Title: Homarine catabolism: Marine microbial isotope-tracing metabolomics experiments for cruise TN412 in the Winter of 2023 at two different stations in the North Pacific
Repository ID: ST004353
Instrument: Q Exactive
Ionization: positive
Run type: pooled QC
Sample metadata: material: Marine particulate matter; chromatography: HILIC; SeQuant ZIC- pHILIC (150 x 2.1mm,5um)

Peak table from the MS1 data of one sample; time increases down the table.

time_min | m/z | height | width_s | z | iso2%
9.69 | 244.095 | 6.7e4 | 14 | - | -
9.69 | 170.118 | 6.4e4 | 15 | - | -
9.69 | 424.104 | 5.5e4 | 11 | - | -
9.69 | 268.796 | 4.7e4 | 7 | - | -
9.69 | 411.109 | 4.5e4 | 11 | - | -
9.69 | 164.890 | 4.2e4 | 12 | - | -
9.69 | 250.858 | 4.1e4 | 20 | - | -
9.69 | 121.088 | 3.4e4 | 10 | - | -
9.69 | 105.045 | 3.3e4 | 13 | - | -
9.70 | 151.098 | 3.5e5 | 3 | - | -
9.70 | 84.056 | 3.5e5 | 4 | - | -
9.70 | 136.087 | 3.4e5 | 3 | - | -
9.70 | 85.077 | 3.2e5 | 4 | - | -
9.70 | 117.066 | 2.7e5 | 3 | - | -
9.70 | 163.098 | 2.6e5 | 5 | - | -
9.70 | 113.071 | 2.6e5 | 4 | - | -
9.70 | 99.067 | 2.5e5 | 5 | - | -
9.70 | 149.082 | 2.3e5 | 3 | - | -
9.70 | 125.082 | 2.2e5 | 4 | - | -
9.70 | 152.082 | 2.1e5 | 3 | - | -
9.70 | 170.092 | 2.1e5 | 4 | - | -
9.70 | 156.077 | 1.9e5 | 4 | - | -
9.70 | 128.082 | 1.9e5 | 3 | - | -
9.70 | 111.056 | 1.8e5 | 4 | - | -
9.70 | 138.066 | 1.8e5 | 5 | - | -
9.70 | 192.123 | 1.7e5 | 16 | - | -
9.70 | 165.114 | 1.7e5 | 4 | - | -
9.70 | 114.066 | 1.7e5 | 3 | - | -
9.70 | 202.109 | 1.6e5 | 3 | - | -
9.70 | 89.072 | 1.5e5 | 5 | - | -
9.70 | 100.051 | 1.5e5 | 6 | - | -
9.70 | 220.119 | 1.5e5 | 5 | - | -
9.70 | 111.092 | 1.5e5 | 3 | - | -
9.70 | 166.098 | 1.4e5 | 4 | - | -
9.70 | 145.097 | 1.4e5 | 7 | - | -
9.70 | 127.087 | 1.3e5 | 5 | - | -
9.70 | 108.056 | 1.3e5 | 3 | - | -
9.70 | 176.093 | 1.2e5 | 4 | - | -
9.70 | 109.076 | 1.1e5 | 4 | - | -
9.70 | 138.055 | 1.1e5 | 4 | - | -
9.70 | 100.040 | 1.0e5 | 4 | - | -
9.70 | 173.082 | 9.9e4 | 7 | - | -
9.70 | 195.088 | 9.5e4 | 4 | - | -
9.70 | 144.077 | 8.8e4 | 7 | - | -
9.70 | 188.093 | 8.8e4 | 4 | - | -
9.70 | 99.092 | 7.4e4 | 4 | - | -
9.70 | 195.123 | 6.8e4 | 4 | - | -
9.70 | 138.077 | 6.5e4 | 6 | - | -
9.70 | 159.077 | 4.6e4 | 10 | - | -
9.70 | 175.058 | 3.8e4 | 7 | - | -
9.70 | 93.045 | 3.5e4 | 30 | - | -
9.70 | 230.862 | 3.2e4 | 16 | - | -
9.70 | 141.113 | 3.1e4 | 17 | - | -
9.72 | 117.068 | 9.7e4 | 8 | - | -
9.72 | 338.824 | 3.9e4 | 16 | - | -
9.72 | 270.854 | 3.8e4 | 16 | - | -
9.72 | 166.888 | 3.2e4 | 25 | - | -
9.73 | 272.852 | 3.7e4 | 15 | - | -
9.73 | 232.860 | 3.6e4 | 11 | - | -
9.75 | 93.070 | 1.0e5 | 128 | - | -
9.75 | 174.039 | 4.9e4 | 18 | - | -
9.76 | 284.099 | 1.3e5 | 12 | - | -
9.76 | 112.062 | 4.5e4 | 18 | - | -
9.76 | 170.058 | 3.7e4 | 18 | - | -
9.78 | 306.081 | 1.6e5 | 8 | - | -
9.78 | 166.046 | 8.2e4 | 100 | - | -
9.78 | 146.980 | 7.9e4 | 31 | - | -
9.78 | 191.074 | 7.7e4 | 15 | - | -
9.78 | 318.900 | 4.9e4 | 13 | - | -
9.78 | 212.033 | 4.7e4 | 19 | - | -
9.78 | 120.066 | 4.7e4 | 15 | - | -
9.78 | 360.324 | 3.5e4 | 21 | - | -
9.80 | 256.059 | 3.1e4 | 11 | - | -
9.81 | 358.880 | 5.6e4 | 13 | - | -
9.81 | 340.882 | 5.5e4 | 13 | - | -
9.81 | 336.826 | 4.2e4 | 14 | - | -
9.83 | 72.081 | 1.2e5 | 54 | - | -
9.83 | 193.095 | 4.2e4 | 15 | - | -
9.86 | 99.056 | 3.3e5 | 4 | - | -
9.86 | 128.082 | 3.0e5 | 5 | - | -
9.86 | 103.087 | 3.0e5 | 4 | - | -
9.86 | 234.918 | 3.0e5 | 16 | - | -
9.86 | 170.093 | 2.9e5 | 5 | - | -
9.86 | 156.077 | 2.9e5 | 4 | - | -
9.86 | 125.071 | 2.8e5 | 4 | - | -
9.86 | 114.067 | 2.8e5 | 5 | - | -
9.86 | 100.051 | 2.7e5 | 5 | - | -
9.86 | 122.007 | 2.7e5 | 24 | - | -
9.86 | 149.082 | 2.5e5 | 4 | - | -
9.86 | 125.082 | 2.4e5 | 4 | - | -
9.86 | 111.092 | 2.3e5 | 4 | - | -
9.86 | 208.119 | 2.3e5 | 4 | - | -
9.86 | 127.087 | 2.3e5 | 5 | - | -
9.86 | 138.066 | 2.3e5 | 4 | - | -
9.86 | 163.098 | 2.3e5 | 6 | - | -
9.86 | 166.098 | 2.2e5 | 5 | - | -
9.86 | 111.056 | 2.1e5 | 4 | - | -
9.86 | 138.055 | 2.1e5 | 4 | - | -
9.86 | 120.972 | 2.0e5 | 14 | 1 | 15
9.86 | 165.114 | 1.8e5 | 4 | - | -
9.86 | 100.040 | 1.8e5 | 4 | - | -
9.86 | 178.108 | 1.7e5 | 12 | - | -
9.86 | 184.108 | 1.7e5 | 4 | - | -
9.86 | 146.093 | 1.7e5 | 3 | - | -
9.86 | 274.910 | 1.6e5 | 11 | - | -
9.86 | 87.056 | 1.6e5 | 4 | - | -
9.86 | 153.077 | 1.5e5 | 5 | - | -
9.86 | 108.056 | 1.4e5 | 4 | - | -
9.86 | 202.109 | 1.4e5 | 4 | - | -
9.86 | 226.937 | 1.3e5 | 19 | - | -
9.86 | 176.093 | 1.3e5 | 4 | - | -
9.86 | 109.076 | 1.3e5 | 4 | - | -
9.86 | 195.088 | 1.2e5 | 4 | - | -
9.86 | 157.097 | 1.2e5 | 13 | - | -
9.86 | 192.124 | 1.1e5 | 5 | - | -
9.86 | 69.045 | 1.1e5 | 6 | - | -
9.86 | 234.134 | 1.1e5 | 8 | - | -
9.86 | 173.082 | 9.9e4 | 5 | - | -
9.86 | 162.929 | 8.8e4 | 19 | - | -
9.86 | 72.045 | 8.7e4 | 4 | - | -
9.86 | 123.056 | 8.7e4 | 4 | - | -
9.86 | 195.123 | 8.0e4 | 5 | - | -
9.86 | 114.055 | 7.7e4 | 5 | - | -
9.86 | 296.918 | 7.2e4 | 6 | - | -
9.86 | 91.051 | 6.9e4 | 6 | - | -
9.86 | 187.108 | 6.7e4 | 11 | - | -
9.86 | 252.144 | 5.4e4 | 20 | - | -
9.86 | 143.049 | 5.3e4 | 42 | - | -
9.86 | 186.113 | 5.2e4 | 19 | - | -
9.86 | 60.056 | 4.6e4 | 4 | - | -
9.86 | 60.058 | 4.2e4 | 22 | - | -
9.87 | 159.030 | 3.5e4 | 42 | - | -
9.87 | 180.044 | 3.5e4 | 25 | - | -
9.89 | 106.087 | 2.5e5 | 20 | - | -
9.89 | 144.102 | 1.5e5 | 12 | - | -
9.89 | 100.025 | 1.3e5 | 73 | - | -
9.89 | 202.922 | 8.2e4 | 19 | - | -
9.89 | 84.012 | 4.0e4 | 31 | - | -
9.89 | 284.927 | 3.5e4 | 10 | - | -
9.89 | 186.074 | 3.4e4 | 12 | - | -
9.90 | 186.944 | 2.4e5 | 21 | 1 | 16
9.90 | 102.092 | 2.0e5 | 50 | - | -
9.90 | 146.081 | 1.9e5 | 15 | - | -
9.90 | 292.908 | 9.3e4 | 19 | - | -
9.90 | 399.109 | 3.1e4 | 19 | - | -
9.92 | 135.102 | 6.0e4 | 47 | - | -
9.92 | 268.893 | 6.0e4 | 15 | - | -
9.92 | 353.936 | 5.1e4 | 28 | - | -
9.92 | 191.111 | 4.6e4 | 20 | - | -
9.92 | 144.928 | 4.0e4 | 20 | - | -
9.93 | 417.181 | 4.9e4 | 17 | - | -
9.95 | 152.074 | 1.0e5 | 12 | - | -
9.95 | 165.068 | 6.1e4 | 64 | - | -
9.95 | 109.081 | 5.6e4 | 12 | - | -
9.97 | 141.051 | 2.9e5 | 93 | 1 | -
9.97 | 177.058 | 1.9e5 | 12 | - | -
9.97 | 303.155 | 9.9e4 | 13 | - | -
9.97 | 292.876 | 4.3e4 | 6 | - | -
9.97 | 216.095 | 4.0e4 | 5 | - | -
9.97 | 219.047 | 3.4e4 | 22 | - | -
9.97 | 109.102 | 3.4e4 | 55 | - | -
9.97 | 94.547 | 3.1e4 | 6 | - | -
9.98 | 82.014 | 2.1e5 | 44 | - | -
9.98 | 200.068 | 3.4e4 | 6 | - | -
10.00 | 122.072 | 3.2e5 | 4 | - | -
10.00 | 101.071 | 3.1e5 | 4 | - | -
10.00 | 123.067 | 2.8e5 | 4 | - | -
10.00 | 126.066 | 2.4e5 | 4 | - | -
10.00 | 99.067 | 2.0e5 | 6 | - | -
10.00 | 102.067 | 1.8e5 | 5 | - | -
10.00 | 136.087 | 1.7e5 | 6 | - | -
10.00 | 100.051 | 1.3e5 | 5 | - | -
10.00 | 170.092 | 1.3e5 | 5 | - | -
10.00 | 114.067 | 1.3e5 | 6 | - | -
10.00 | 165.114 | 1.3e5 | 5 | - | -
10.00 | 138.066 | 1.2e5 | 6 | - | -
10.00 | 156.077 | 1.2e5 | 5 | - | -
10.00 | 109.076 | 1.1e5 | 4 | - | -
10.00 | 128.082 | 1.0e5 | 5 | - | -
10.00 | 111.092 | 1.0e5 | 5 | - | -
10.00 | 138.055 | 9.5e4 | 5 | - | -
10.00 | 108.056 | 9.3e4 | 5 | - | -
10.00 | 115.087 | 8.6e4 | 6 | - | -
10.00 | 96.056 | 8.2e4 | 5 | - | -
10.00 | 270.148 | 6.0e4 | 20 | - | -
10.00 | 204.910 | 5.6e4 | 7 | - | -
10.00 | 170.048 | 3.2e4 | 14 | - | -
10.01 | 416.178 | 3.4e5 | 15 | - | -
10.01 | 174.149 | 2.2e5 | 12 | - | -
10.01 | 161.063 | 1.4e5 | 13 | - | -
10.01 | 341.104 | 4.7e4 | 30 | - | -
10.01 | 297.049 | 4.3e4 | 23 | - | -
10.01 | 111.039 | 3.5e4 | 9 | - | -
10.01 | 116.002 | 3.3e4 | 14 | - | -
10.03 | 139.018 | 3.0e5 | 38 | - | -
10.03 | 172.133 | 1.1e5 | 16 | - | -
10.03 | 339.264 | 4.7e4 | 62 | - | -
10.03 | 94.546 | 4.1e4 | 19 | - | -
10.03 | 112.421 | 3.6e4 | 11 | - | -
10.03 | 368.098 | 3.4e4 | 29 | - | -
10.04 | 228.232 | 4.1e4 | 59 | - | -
10.04 | 248.170 | 3.7e4 | 8 | - | -
10.06 | 180.159 | 6.5e4 | 95 | - | -
10.06 | 127.073 | 6.3e4 | 26 | - | -
10.06 | 126.092 | 4.2e4 | 12 | - | -
10.06 | 316.777 | 3.4e4 | 5 | - | -
10.06 | 271.129 | 3.3e4 | 9 | - | -
10.07 | 98.985 | 8.7e4 | 13 | - | -
10.07 | 189.123 | 7.1e4 | 16 | - | -
10.07 | 196.865 | 6.4e4 | 24 | - | -
10.07 | 138.974 | 5.6e4 | 9 | - | -
10.07 | 241.004 | 4.0e4 | 28 | - | -
10.09 | 155.011 | 1.2e5 | 11 | - | -
10.09 | 292.785 | 6.2e4 | 27 | - | -
10.09 | 198.862 | 5.8e4 | 20 | - | -
10.10 | 184.074 | 8.9e4 | 9 | - | -
10.10 | 131.709 | 6.7e4 | 11 | - | -
10.10 | 132.497 | 6.4e4 | 11 | - | -
10.10 | 67.042 | 3.4e4 | 24 | - | -
10.12 | 144.079 | 2.5e5 | 11 | - | -
10.12 | 294.782 | 6.6e4 | 12 | - | -
10.12 | 226.108 | 4.4e4 | 24 | - | -
10.12 | 150.027 | 3.4e4 | 26 | - | -
10.13 | 251.985 | 6.6e4 | 130 | - | -
10.13 | 183.085 | 4.0e4 | 15 | - | -
10.13 | 408.702 | 3.0e4 | 15 | - | -
10.15 | 123.067 | 3.5e5 | 6 | - | -
10.15 | 113.071 | 3.3e5 | 4 | - | -
10.15 | 84.056 | 3.1e5 | 4 | - | -
10.15 | 82.946 | 3.0e5 | 26 | - | -
10.15 | 125.082 | 2.6e5 | 5 | - | -
10.15 | 89.072 | 2.6e5 | 4 | - | -
10.15 | 170.093 | 2.5e5 | 5 | - | -
10.15 | 111.092 | 2.1e5 | 6 | - | -
10.15 | 149.082 | 2.0e5 | 8 | - | -
10.15 | 103.087 | 1.8e5 | 6 | - | -
10.15 | 166.098 | 1.4e5 | 4 | - | -
10.15 | 176.092 | 1.4e5 | 10 | - | -
10.15 | 136.076 | 1.3e5 | 15 | - | -
10.15 | 100.040 | 1.2e5 | 10 | - | -
10.15 | 165.114 | 1.2e5 | 6 | - | -
10.15 | 146.092 | 1.1e5 | 6 | - | -
10.15 | 202.108 | 9.5e4 | 8 | - | -
10.15 | 166.065 | 9.3e4 | 49 | - | -
10.15 | 292.036 | 8.1e4 | 16 | - | -
10.15 | 138.907 | 7.7e4 | 17 | - | -
10.15 | 102.034 | 7.3e4 | 13 | - | -
10.15 | 88.051 | 6.6e4 | 10 | - | -
10.15 | 195.088 | 5.9e4 | 7 | - | -
10.15 | 140.904 | 4.8e4 | 12 | - | -
10.15 | 111.067 | 4.7e4 | 13 | - | -
10.15 | 352.741 | 4.2e4 | 5 | - | -
10.15 | 96.045 | 3.7e4 | 51 | - | -
10.15 | 314.780 | 3.6e4 | 11 | - | -
10.16 | 272.134 | 1.5e5 | 13 | - | -
10.16 | 151.042 | 1.0e5 | 12 | - | -
10.16 | 165.055 | 8.6e4 | 15 | - | -
10.16 | 218.114 | 6.2e4 | 14 | - | -
10.16 | 258.939 | 5.0e4 | 20 | - | -
10.16 | 275.853 | 4.3e4 | 9 | - | -
10.18 | 91.055 | 1.7e5 | 96 | - | -
10.18 | 255.107 | 1.4e5 | 10 | - | -
10.18 | 188.092 | 1.0e5 | 10 | - | -
10.18 | 203.053 | 8.2e4 | 14 | - | -
10.18 | 93.055 | 6.3e4 | 9 | - | -
10.18 | 234.826 | 5.1e4 | 11 | - | -
10.18 | 112.175 | 4.4e4 | 15 | - | -
10.18 | 400.245 | 4.2e4 | 10 | - | -
10.18 | 350.744 | 4.1e4 | 22 | - | -
10.18 | 223.097 | 3.8e4 | 30 | - | -
10.18 | 254.824 | 3.8e4 | 29 | - | -
10.18 | 226.053 | 3.4e4 | 18 | - | -
10.18 | 300.165 | 3.2e4 | 8 | - | -
10.19 | 119.049 | 4.1e4 | 15 | - | -
10.19 | 232.829 | 4.0e4 | 18 | - | -
10.19 | 722.977 | 3.9e4 | 13 | - | -
10.19 | 85.029 | 3.7e4 | 7 | - | -
10.19 | 193.134 | 3.7e4 | 30 | - | -
10.19 | 383.218 | 3.4e4 | 7 | - | -
10.21 | 256.821 | 5.4e4 | 26 | - | -
10.21 | 123.044 | 5.1e4 | 7 | - | -
10.21 | 217.894 | 4.2e4 | 14 | - | -
10.21 | 336.326 | 3.9e4 | 12 | - | -
10.22 | 200.981 | 2.5e5 | 22 | - | -
10.22 | 95.050 | 1.1e5 | 45 | - | -
10.22 | 316.898 | 5.4e4 | 12 | - | -
10.22 | 290.788 | 3.2e4 | 23 | - | -
10.24 | 96.089 | 1.8e5 | 14 | - | -
10.24 | 260.113 | 3.6e4 | 6 | - | -
10.25 | 148.043 | 1.3e5 | 9 | - | -
10.25 | 215.050 | 4.9e4 | 7 | - | -
10.27 | 112.087 | 3.0e5 | 4 | - | -
10.27 | 140.082 | 1.6e5 | 4 | - | -
10.27 | 137.082 | 1.2e5 | 6 | - | -
10.27 | 123.067 | 9.6e4 | 6 | - | -
10.27 | 152.082 | 7.1e4 | 11 | - | -
10.27 | 127.087 | 5.4e4 | 4 | - | -
10.27 | 256.082 | 5.0e4 | 10 | - | -
10.27 | 87.056 | 4.8e4 | 15 | - | -
10.27 | 138.066 | 4.6e4 | 11 | - | -
10.27 | 190.144 | 3.9e4 | 9 | - | -
10.27 | 100.051 | 3.8e4 | 9 | - | -
10.27 | 69.045 | 3.4e4 | 9 | - | -
10.27 | 724.975 | 3.3e4 | 24 | - | -
10.27 | 268.079 | 3.3e4 | 6 | - | -
10.30 | 216.095 | 4.8e4 | 83 | - | -
10.32 | 149.117 | 3.9e4 | 11 | - | -
10.33 | 170.048 | 2.1e5 | 9 | - | -
10.33 | 181.070 | 3.4e4 | 18 | - | -
10.35 | 233.124 | 1.3e5 | 12 | - | -
10.36 | 112.087 | 2.4e5 | 5 | - | -
10.36 | 97.076 | 2.0e5 | 4 | - | -
10.36 | 137.082 | 1.7e5 | 5 | - | -
10.36 | 140.082 | 1.2e5 | 5 | - | -
10.36 | 163.092 | 9.8e4 | 11 | - | -
10.36 | 123.067 | 9.2e4 | 5 | - | -
10.36 | 136.087 | 7.8e4 | 7 | - | -
10.36 | 163.098 | 5.8e4 | 11 | - | -
10.36 | 102.067 | 4.3e4 | 8 | - | -
10.36 | 138.055 | 4.0e4 | 14 | - | -
10.36 | 153.139 | 3.9e4 | 35 | - | -
10.36 | 215.897 | 3.4e4 | 19 | - | -
10.36 | 90.526 | 3.3e4 | 16 | - | -
10.38 | 161.092 | 8.6e4 | 12 | - | -
10.38 | 168.109 | 8.3e4 | 9 | - | -
10.38 | 95.050 | 8.3e4 | 5 | - | -
10.39 | 169.106 | 1.5e5 | 11 | - | -
10.39 | 167.106 | 7.6e4 | 14 | - | -
10.39 | 151.083 | 7.6e4 | 10 | - | -
10.39 | 128.057 | 4.9e4 | 11 | - | -
10.39 | 144.066 | 3.6e4 | 18 | - | -
10.39 | 163.075 | 3.3e4 | 16 | - | -
10.42 | 136.047 | 1.7e5 | 11 | - | -
10.44 | 63.027 | 1.1e5 | 12 | - | -
10.45 | 113.109 | 1.2e5 | 5 | - | -
10.45 | 180.077 | 6.8e4 | 14 | - | -
10.45 | 137.054 | 3.4e4 | 11 | - | -
10.45 | 105.045 | 3.3e4 | 38 | - | -
10.47 | 73.077 | 2.4e5 | 4 | - | -
10.47 | 100.040 | 1.2e5 | 11 | - | -
10.47 | 148.097 | 8.4e4 | 11 | - | -
10.47 | 174.113 | 7.7e4 | 16 | - | -
10.47 | 103.051 | 3.1e4 | 16 | - | -
10.49 | 160.133 | 3.2e5 | 12 | 1 | -
10.49 | 200.962 | 4.6e4 | 16 | - | -
10.49 | 204.053 | 4.3e4 | 29 | - | -
10.49 | 173.916 | 3.1e4 | 17 | - | -
10.50 | 159.076 | 4.0e4 | 11 | - | -
10.50 | 163.110 | 3.7e4 | 16 | - | -
10.52 | 191.074 | 9.9e4 | 9 | - | -
10.52 | 147.113 | 4.1e4 | 18 | - | -
10.52 | 87.045 | 3.7e4 | 15 | - | -
10.53 | 182.094 | 2.1e5 | 11 | - | -
10.53 | 130.063 | 9.9e4 | 12 | - | -
10.53 | 95.050 | 8.1e4 | 17 | - | -
10.53 | 144.102 | 7.9e4 | 14 | - | -
10.53 | 183.996 | 5.2e4 | 49 | - | -
10.53 | 152.047 | 3.2e4 | 30 | - | -
10.55 | 201.052 | 1.4e5 | 11 | - | -
10.55 | 182.059 | 1.2e5 | 9 | - | -
10.55 | 157.026 | 4.2e4 | 8 | - | -
10.56 | 127.016 | 3.7e4 | 9 | - | -
10.58 | 101.071 | 3.4e5 | 4 | - | -
10.58 | 137.082 | 3.4e5 | 8 | - | -
10.58 | 140.082 | 3.2e5 | 6 | - | -
10.58 | 122.072 | 2.9e5 | 4 | - | -
10.58 | 87.092 | 2.3e5 | 4 | - | -
10.58 | 237.146 | 2.0e5 | 12 | - | -
10.58 | 82.946 | 1.7e5 | 13 | - | -
10.58 | 123.067 | 1.6e5 | 6 | - | -
10.58 | 126.066 | 1.5e5 | 8 | - | -
10.58 | 113.071 | 1.5e5 | 4 | - | -
10.58 | 149.082 | 1.5e5 | 9 | - | -
10.58 | 117.066 | 1.4e5 | 4 | - | -
10.58 | 113.109 | 1.4e5 | 19 | - | -
10.58 | 138.066 | 1.2e5 | 5 | - | -
10.58 | 165.114 | 1.2e5 | 4 | - | -
10.58 | 111.092 | 1.0e5 | 4 | - | -
10.58 | 166.098 | 9.8e4 | 6 | - | -
10.58 | 156.077 | 8.4e4 | 6 | - | -
10.58 | 220.119 | 7.8e4 | 4 | - | -
10.58 | 100.051 | 6.3e4 | 8 | - | -
10.58 | 195.123 | 5.4e4 | 7 | - | -
10.58 | 185.129 | 5.1e4 | 10 | - | -
10.58 | 164.093 | 4.9e4 | 26 | - | -
10.58 | 94.547 | 3.5e4 | 19 | - | -
10.59 | 96.089 | 2.2e5 | 144 | - | -
10.59 | 239.159 | 5.8e4 | 10 | - | -
10.59 | 248.170 | 3.2e4 | 18 | - | -
10.61 | 716.544 | 3.7e4 | 11 | - | -
10.61 | 274.187 | 3.3e4 | 13 | - | -
10.62 | 262.146 | 3.1e4 | 7 | - | -
10.64 | 223.063 | 7.9e4 | 10 | - | -
10.64 | 93.022 | 5.6e4 | 14 | - | -
10.65 | 166.053 | 2.9e5 | 11 | 1 | -
10.65 | 189.076 | 2.4e5 | 9 | 1 | -
10.65 | 73.077 | 2.1e5 | 4 | - | -
10.65 | 112.087 | 1.5e5 | 5 | - | -
10.65 | 140.082 | 8.6e4 | 4 | - | -
10.65 | 724.013 | 6.3e4 | 48 | - | -
